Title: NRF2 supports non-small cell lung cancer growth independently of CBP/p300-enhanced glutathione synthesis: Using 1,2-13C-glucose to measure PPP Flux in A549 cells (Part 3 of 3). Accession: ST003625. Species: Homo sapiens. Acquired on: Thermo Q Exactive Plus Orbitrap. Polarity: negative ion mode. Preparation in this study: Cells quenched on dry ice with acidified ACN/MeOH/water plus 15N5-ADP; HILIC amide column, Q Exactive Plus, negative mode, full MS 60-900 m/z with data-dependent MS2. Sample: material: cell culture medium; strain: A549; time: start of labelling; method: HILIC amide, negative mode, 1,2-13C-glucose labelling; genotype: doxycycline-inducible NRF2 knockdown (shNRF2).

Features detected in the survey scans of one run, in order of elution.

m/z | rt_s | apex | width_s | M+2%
60.031 | 189 | 1.6e5 | 2 | -
125.899 | 190 | 1.8e5 | 3 | -
127.075 | 190 | 1.6e5 | 2 | -
95.979 | 190 | 1.1e5 | 7 | -
116.923 | 190 | 2.5e5 | 3 | -
116.887 | 190 | 2.9e5 | 2 | -
116.924 | 190 | 2.5e5 | 1 | -
212.090 | 190 | 1.4e5 | 5 | -
96.968 | 190 | 1.1e5 | 10 | -
99.005 | 190 | 1.0e5 | 3 | -
127.025 | 191 | 1.1e5 | 3 | -
187.097 | 191 | 1.9e5 | 5 | -
147.011 | 191 | 1.6e5 | 22 | -
247.990 | 191 | 1.3e5 | 3 | -
179.037 | 191 | 1.5e6 | 38 | -
135.970 | 191 | 6.4e5 | 65 | -
156.000 | 191 | 5.0e5 | 45 | -
116.923 | 191 | 2.6e5 | 2 | -
60.019 | 191 | 2.4e5 | 4 | -
60.031 | 191 | 1.8e5 | 7 | -
154.946 | 192 | 7.6e5 | 23 | -
116.968 | 192 | 2.9e5 | 9 | -
249.100 | 192 | 2.5e5 | 9 | -
237.952 | 192 | 2.4e5 | 36 | -
169.874 | 192 | 1.4e5 | 10 | -
248.986 | 192 | 2.8e5 | 4 | -
173.045 | 192 | 1.5e5 | 3 | -
200.056 | 192 | 1.3e5 | 2 | -
238.950 | 192 | 1.1e5 | 2 | -
125.898 | 193 | 2.1e5 | 5 | -
248.956 | 193 | 1.2e5 | 2 | -
99.924 | 193 | 3.7e5 | 2 | -
116.886 | 193 | 2.8e5 | 6 | -
96.008 | 193 | 1.2e5 | 7 | -
193.014 | 193 | 9.9e4 | 3 | -
116.970 | 194 | 1.5e5 | 2 | -
118.926 | 194 | 1.1e6 | 22 | -
116.933 | 194 | 3.6e5 | 7 | -
248.963 | 194 | 3.0e5 | 18 | -
368.871 | 194 | 1.9e5 | 27 | -
199.037 | 194 | 1.2e5 | 3 | -
116.923 | 195 | 2.6e5 | 5 | -
248.846 | 195 | 2.3e5 | 7 | -
270.889 | 195 | 1.8e5 | 33 | -
116.930 | 195 | 7.4e5 | 1 | -
99.924 | 195 | 3.6e5 | 3 | -
248.986 | 195 | 2.7e5 | 5 | -
194.914 | 195 | 9.7e4 | 2 | -
113.023 | 196 | 2.5e5 | 8 | -
315.928 | 196 | 1.8e5 | 36 | -
128.034 | 196 | 9.9e5 | 4 | 4
179.055 | 196 | 6.6e5 | 6 | -
295.920 | 196 | 1.1e5 | 35 | -
360.977 | 197 | 1.0e5 | 19 | -
91.029 | 197 | 5.7e5 | 4 | -
143.034 | 197 | 1.4e5 | 8 | -
127.001 | 198 | 1.2e6 | 2 | -
217.029 | 198 | 7.6e5 | 6 | -
99.924 | 198 | 3.9e5 | 1 | -
125.899 | 198 | 2.2e5 | 5 | -
278.981 | 198 | 1.5e5 | 6 | -
202.987 | 198 | 1.5e6 | 66 | -
288.077 | 198 | 1.2e5 | 10 | -
224.027 | 198 | 1.1e5 | 7 | -
248.990 | 198 | 1.1e5 | 2 | -
95.951 | 199 | 7.2e5 | 74 | -
131.034 | 199 | 6.3e5 | 3 | -
248.986 | 199 | 2.9e5 | 3 | -
161.045 | 199 | 1.8e5 | 8 | -
194.914 | 199 | 9.4e4 | 4 | -
114.933 | 199 | 1.7e6 | 4 | -
112.954 | 199 | 6.7e5 | 63 | -
99.924 | 199 | 3.7e5 | 2 | -
116.923 | 200 | 2.7e5 | 9 | -
185.118 | 200 | 1.9e5 | 20 | -
137.035 | 200 | 2.1e5 | 29 | -
171.065 | 200 | 4.4e5 | 6 | -
127.075 | 200 | 1.2e5 | 6 | -
200.986 | 200 | 1.1e5 | 2 | -
99.924 | 201 | 3.6e5 | 1 | -
433.068 | 201 | 1.4e5 | 9 | -
148.906 | 201 | 1.1e5 | 38 | -
95.979 | 201 | 1.0e5 | 13 | -
375.099 | 201 | 1.0e5 | 12 | -
61.019 | 201 | 2.1e5 | 2 | -
187.009 | 201 | 1.4e5 | 22 | -
132.922 | 201 | 5.3e5 | 16 | -
350.861 | 201 | 5.1e5 | 40 | -
116.968 | 201 | 2.8e5 | 6 | -
116.924 | 201 | 2.6e5 | 6 | -
249.100 | 201 | 2.3e5 | 6 | -
290.894 | 201 | 2.1e5 | 37 | -
200.023 | 201 | 1.0e5 | 16 | -
160.061 | 201 | 9.4e4 | 2 | -
114.933 | 202 | 1.7e6 | 2 | -
134.046 | 202 | 1.1e6 | 5 | -
91.029 | 202 | 5.6e5 | 2 | -
274.881 | 202 | 2.9e5 | 40 | -
184.009 | 202 | 1.7e5 | 15 | -
392.908 | 202 | 1.3e5 | 9 | -
